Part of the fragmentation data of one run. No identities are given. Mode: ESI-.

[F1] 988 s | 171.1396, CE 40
above 50% of base peak: 171.1394
4-15%: 127.1127

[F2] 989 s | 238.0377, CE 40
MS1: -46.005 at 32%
above 50% of base peak: 59.0140
15-50%: 191.9467,80.9734,69.0924,60.0175

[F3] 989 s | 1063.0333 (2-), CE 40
above 50% of base peak: 917.9807,917.4774,728.3048,573.1334,290.0885
15-50%: 2013.1807,1936.9312,1772.0183,1544.8534,1031.4592,574.1354,560.0848,503.3583,405.6421,217.2540,166.9352

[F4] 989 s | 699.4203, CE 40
above 50% of base peak: 281.2495,255.2334
15-50%: 455.1418,395.1750,302.2839,78.9593
4-15%: 639.3929,423.1156,417.2421,180.9498,176.8243,165.0562,152.9964,80.9681,57.0179

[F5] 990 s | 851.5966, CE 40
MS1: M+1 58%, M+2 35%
above 50% of base peak: 851.5971,607.3733
15-50%: 591.3395,437.1668,363.1490,302.3188,302.2777
4-15%: 263.2481,145.0839,134.9342,77.0135

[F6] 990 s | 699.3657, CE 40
above 50% of base peak: 699.3615,281.2498
15-50%: 395.1765,302.3062,255.2341,152.9962,78.9593
4-15%: 639.4034,507.5258,455.1421,423.1163,417.2421,363.1507,261.1729,202.9800

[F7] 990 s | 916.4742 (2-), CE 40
above 50% of base peak: 916.4720
15-50%: 1542.8413,290.0898
4-15%: 1543.8251,1375.5397,1345.6755,1260.8365,994.0003,577.0532,429.3075,302.3180,302.2759,255.2357,166.7759,154.0511,151.5324,130.9447

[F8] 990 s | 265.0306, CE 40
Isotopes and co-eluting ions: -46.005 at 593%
above 50% of base peak: 133.0096
15-50%: 265.0314,221.0247,131.0140,96.9603
4-15%: 249.0952,247.0234,172.0232,59.0138

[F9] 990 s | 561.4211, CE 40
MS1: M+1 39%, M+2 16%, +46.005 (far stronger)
above 50% of base peak: 561.4218
15-50%: 302.2963
4-15%: 513.8108,418.3271,372.9113,304.9983,119.1234

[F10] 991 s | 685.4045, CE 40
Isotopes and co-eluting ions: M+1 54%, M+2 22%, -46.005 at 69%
above 50% of base peak: 625.3820,381.1602
15-50%: 363.1503
4-15%: 459.1376,441.1285,423.1161,403.1400,400.0966,302.3076,302.2754,270.9240,250.8752,210.9572,93.9518

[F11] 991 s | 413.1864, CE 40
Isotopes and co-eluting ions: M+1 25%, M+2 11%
above 50% of base peak: 168.9635
15-50%: 154.9482
4-15%: 413.1892,381.1588,302.2861,186.9741
below 4%: 316.8827,222.9070

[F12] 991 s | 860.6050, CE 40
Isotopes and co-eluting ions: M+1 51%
above 50% of base peak: 281.2501
15-50%: 725.5101,580.1264,504.5794,445.2730,431.1850,125.0013,78.9595
4-15%: 124.8463,113.0706

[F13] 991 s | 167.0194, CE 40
above 50% of base peak: 147.0250
15-50%: 57.9751

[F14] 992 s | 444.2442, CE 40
above 50% of base peak: 444.2433
15-50%: 411.8396,129.9143,78.0196,52.9330

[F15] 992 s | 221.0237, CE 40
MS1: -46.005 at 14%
above 50% of base peak: 221.0240
4-15%: 89.0027
below 4%: 207.9393,149.1311,139.8982,88.0057,87.0067

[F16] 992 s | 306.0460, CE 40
above 50% of base peak: 288.0364,175.0216,174.0246
15-50%: 306.0480,283.8930,188.0294,149.1211,130.0174,93.9153

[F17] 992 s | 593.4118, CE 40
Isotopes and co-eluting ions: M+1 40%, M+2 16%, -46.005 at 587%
above 50% of base peak: 302.2831
15-50%: 413.0971,302.3181,113.9215

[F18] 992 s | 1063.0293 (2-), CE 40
above 50% of base peak: 1544.8582,917.4794,302.3062,302.2669,290.0894
15-50%: 1545.8317,1049.5082,950.8436,917.9825,837.3052,819.3743,768.2475,728.2999,574.1349,573.1312,459.9548,417.3463,334.6003

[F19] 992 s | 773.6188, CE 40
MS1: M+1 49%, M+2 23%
above 50% of base peak: 773.6093
15-50%: 241.8993,132.6873,116.1657,96.6686,88.4257,75.2660,60.6653,53.7860

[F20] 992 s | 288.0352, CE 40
above 50% of base peak: 288.0357
15-50%: 206.1068,194.1767,172.9572,107.0165,73.0758,53.9001

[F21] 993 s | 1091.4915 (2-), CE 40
above 50% of base peak: 1091.4882
15-50%: 1892.8658,290.0892
4-15%: 1893.8542,1891.8843,1328.5997,346.0124,302.2841,242.3536,170.7056

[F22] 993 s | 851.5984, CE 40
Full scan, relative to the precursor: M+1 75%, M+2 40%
above 50% of base peak: 607.3732
15-50%: 625.1213,591.3329,498.5321,437.1667,363.1477,302.2860,257.9435,78.9590
4-15%: 109.9676

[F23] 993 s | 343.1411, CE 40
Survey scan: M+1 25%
above 50% of base peak: 343.1411,302.2917
15-50%: 181.0837,177.9034,115.9216,99.9265

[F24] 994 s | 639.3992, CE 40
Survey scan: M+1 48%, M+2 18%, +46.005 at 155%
above 50% of base peak: 395.1757
15-50%: 639.3983,363.1491
4-15%: 379.1457,302.2761
below 4%: 363.9542,320.0560,111.0214

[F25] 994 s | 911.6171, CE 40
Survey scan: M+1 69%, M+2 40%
above 50% of base peak: 851.5916,607.3640,302.2820
15-50%: 667.3478,433.5091,370.0894,181.1723,120.1287

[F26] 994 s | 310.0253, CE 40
above 50% of base peak: 302.2820
15-50%: 155.4326,118.2982,94.2966,69.0376

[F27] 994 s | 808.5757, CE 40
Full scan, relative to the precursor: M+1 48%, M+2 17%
above 50% of base peak: 302.2912
15-50%: 540.0874,424.8540,335.7726,255.2343,202.9929,191.8569,162.9392,78.9595,63.9661

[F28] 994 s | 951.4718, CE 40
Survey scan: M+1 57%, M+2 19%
above 50% of base peak: 951.4619,615.0900,360.2351,212.9188,152.9979,78.9592,72.8994

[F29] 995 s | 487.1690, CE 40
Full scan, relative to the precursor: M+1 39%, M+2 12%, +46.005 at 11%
above 50% of base peak: 487.1698
15-50%: 302.3103,284.9396
4-15%: 423.1189,258.7238,242.9462,149.1368

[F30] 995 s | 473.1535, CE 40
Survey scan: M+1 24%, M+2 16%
above 50% of base peak: 473.1539
15-50%: 423.1164
4-15%: 455.1529,401.0264,366.9599,305.0857,302.2813,228.9302,172.9632,124.8498,87.9145

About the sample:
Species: Mus musculus
Instrument: Thermo Q Exactive HF hybrid Orbitrap
This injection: genotype: Shank3b knockout; material: anterior cingulate cortex; sample source: Anterior Cingulate Cortex; treatment: KO; chromatography: Reversed phase; Thermo Hypersil GOLD aQ (100 x 2.1mm,1.9um)
Dataset: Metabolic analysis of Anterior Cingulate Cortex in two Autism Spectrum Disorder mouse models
